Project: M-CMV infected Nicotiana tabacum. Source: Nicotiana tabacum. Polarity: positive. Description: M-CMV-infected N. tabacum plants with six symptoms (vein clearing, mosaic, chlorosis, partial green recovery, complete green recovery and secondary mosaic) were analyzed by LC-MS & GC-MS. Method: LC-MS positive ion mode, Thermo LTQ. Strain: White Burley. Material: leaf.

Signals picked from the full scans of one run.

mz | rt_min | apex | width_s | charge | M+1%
184.1 | 2.90 | 3.8e4 | 11 | - | -
178.1 | 2.90 | 2.7e4 | 3 | - | -
227.1 | 2.90 | 2.5e4 | 3 | - | -
222.1 | 2.90 | 9.0e4 | 2 | - | -
705.5 | 2.90 | 8.1e4 | 2 | 1 | 44
162.2 | 2.90 | 4.0e4 | 2 | - | -
326.1 | 2.90 | 2.7e4 | 2 | - | -
291.1 | 2.90 | 1.9e4 | 6 | - | -
446.3 | 2.91 | 6.2e4 | 4 | - | -
317.3 | 2.91 | 4.8e4 | 2 | - | -
166.1 | 2.91 | 4.7e4 | 3 | - | -
699.5 | 2.91 | 2.6e4 | 2 | - | -
451.4 | 2.91 | 2.5e4 | 2 | - | -
230.1 | 2.91 | 2.1e4 | 2 | - | -
318.2 | 2.91 | 2.1e4 | 6 | - | -
206.1 | 2.91 | 1.9e4 | 11 | - | -
440.2 | 2.92 | 4.6e4 | 2 | - | -
506.2 | 2.92 | 3.8e4 | 2 | - | -
287.1 | 2.92 | 3.5e4 | 10 | - | -
321.2 | 2.92 | 3.4e4 | 3 | - | -
260.1 | 2.92 | 2.5e4 | 3 | - | -
489.4 | 2.92 | 2.3e4 | 8 | - | -
518.7 | 2.92 | 2.0e4 | 3 | - | -
338.1 | 2.92 | 3.4e4 | 3 | - | -
239.1 | 2.92 | 3.2e4 | 3 | - | -
518.2 | 2.92 | 2.2e4 | 5 | - | -
552.5 | 2.93 | 3.1e4 | 2 | - | -
240.1 | 2.93 | 1.7e4 | 4 | - | -
457.9 | 2.94 | 5.6e4 | 3 | 1 | 31
195.2 | 2.94 | 4.6e4 | 11 | - | -
583.7 | 2.94 | 3.0e4 | 3 | 1 | 39
447.4 | 2.94 | 2.8e4 | 4 | - | -
215.1 | 2.94 | 2.5e4 | 3 | - | -
463.1 | 2.94 | 2.3e4 | 3 | - | -
430.1 | 2.94 | 1.9e4 | 2 | - | -
295.4 | 2.95 | 4.7e4 | 5 | - | -
346.2 | 2.95 | 3.6e4 | 2 | - | -
261.2 | 2.95 | 1.8e4 | 3 | - | -
448.3 | 2.95 | 1.7e4 | 4 | - | -
365.2 | 2.95 | 5.4e4 | 2 | - | -
404.1 | 2.95 | 4.6e4 | 2 | - | -
360.2 | 2.95 | 3.3e4 | 2 | - | -
441.2 | 2.95 | 2.3e4 | 5 | - | -
742.6 | 2.95 | 1.9e4 | 4 | - | -
271.2 | 2.95 | 1.7e4 | 6 | - | -
254.2 | 2.95 | 1.6e4 | 13 | - | -
251.2 | 2.96 | 5.4e4 | 2 | - | -
399.3 | 2.96 | 3.2e4 | 2 | - | -
714.5 | 2.96 | 1.9e4 | 3 | - | -
364.3 | 2.97 | 2.6e4 | 2 | - | -
390.5 | 2.97 | 2.4e4 | 9 | - | -
758.4 | 2.97 | 2.3e4 | 3 | 1 | 58
262.3 | 2.97 | 2.0e4 | 2 | - | -
125.0 | 2.97 | 2.0e4 | 8 | - | -
263.0 | 2.97 | 3.5e4 | 2 | 1 | 31
369.2 | 2.97 | 2.8e4 | 3 | - | -
510.6 | 2.97 | 2.5e4 | 3 | 1 | 39
612.3 | 2.97 | 1.9e4 | 2 | - | -
431.3 | 2.98 | 4.0e4 | 2 | - | -
375.2 | 2.98 | 3.3e4 | 4 | - | -
327.9 | 2.98 | 2.9e4 | 3 | - | -
318.2 | 2.98 | 2.2e4 | 8 | - | -
731.3 | 2.98 | 2.2e4 | 4 | - | -
732.3 | 2.98 | 1.8e4 | 3 | - | -
573.9 | 2.98 | 1.8e4 | 3 | - | -
376.1 | 2.98 | 1.7e4 | 3 | - | -
522.0 | 2.99 | 6.7e4 | 3 | 1 | 39
275.5 | 2.99 | 6.3e4 | 2 | - | -
613.8 | 2.99 | 5.7e4 | 2 | - | -
482.5 | 2.99 | 4.5e4 | 2 | - | -
612.9 | 2.99 | 2.8e4 | 2 | - | -
316.4 | 2.99 | 2.6e4 | 3 | - | -
734.8 | 2.99 | 2.3e4 | 2 | 1 | 71
329.2 | 2.99 | 2.2e4 | 3 | - | -
733.8 | 2.99 | 2.1e4 | 2 | - | -
512.4 | 2.99 | 2.1e4 | 2 | - | -
782.3 | 2.99 | 1.8e4 | 5 | - | -
238.2 | 2.99 | 1.8e4 | 3 | - | -
531.4 | 2.99 | 1.8e4 | 3 | 1 | 50
510.1 | 2.99 | 1.7e4 | 6 | - | -
268.1 | 2.99 | 8.3e4 | 2 | 1 | 20
523.8 | 2.99 | 7.7e4 | 2 | - | -
266.1 | 2.99 | 7.5e4 | 3 | 1 | 22
265.5 | 2.99 | 5.4e4 | 1 | - | -
277.3 | 2.99 | 4.5e4 | 2 | - | -
317.0 | 2.99 | 4.3e4 | 2 | - | -
486.2 | 2.99 | 4.0e4 | 2 | - | -
319.0 | 2.99 | 4.0e4 | 2 | - | -
504.3 | 2.99 | 3.6e4 | 2 | - | -
231.2 | 2.99 | 3.2e4 | 2 | - | -
483.5 | 2.99 | 2.4e4 | 2 | - | -
730.0 | 2.99 | 2.4e4 | 3 | - | -
522.6 | 2.99 | 2.2e4 | 3 | - | -
548.5 | 2.99 | 2.0e4 | 3 | - | -
851.1 | 2.99 | 2.0e4 | 2 | - | -
785.0 | 2.99 | 1.9e4 | 2 | - | -
575.3 | 2.99 | 1.7e4 | 4 | - | -
327.4 | 2.99 | 1.7e4 | 6 | - | -
592.3 | 2.99 | 1.6e4 | 2 | - | -
509.3 | 3.00 | 3.1e4 | 2 | - | -
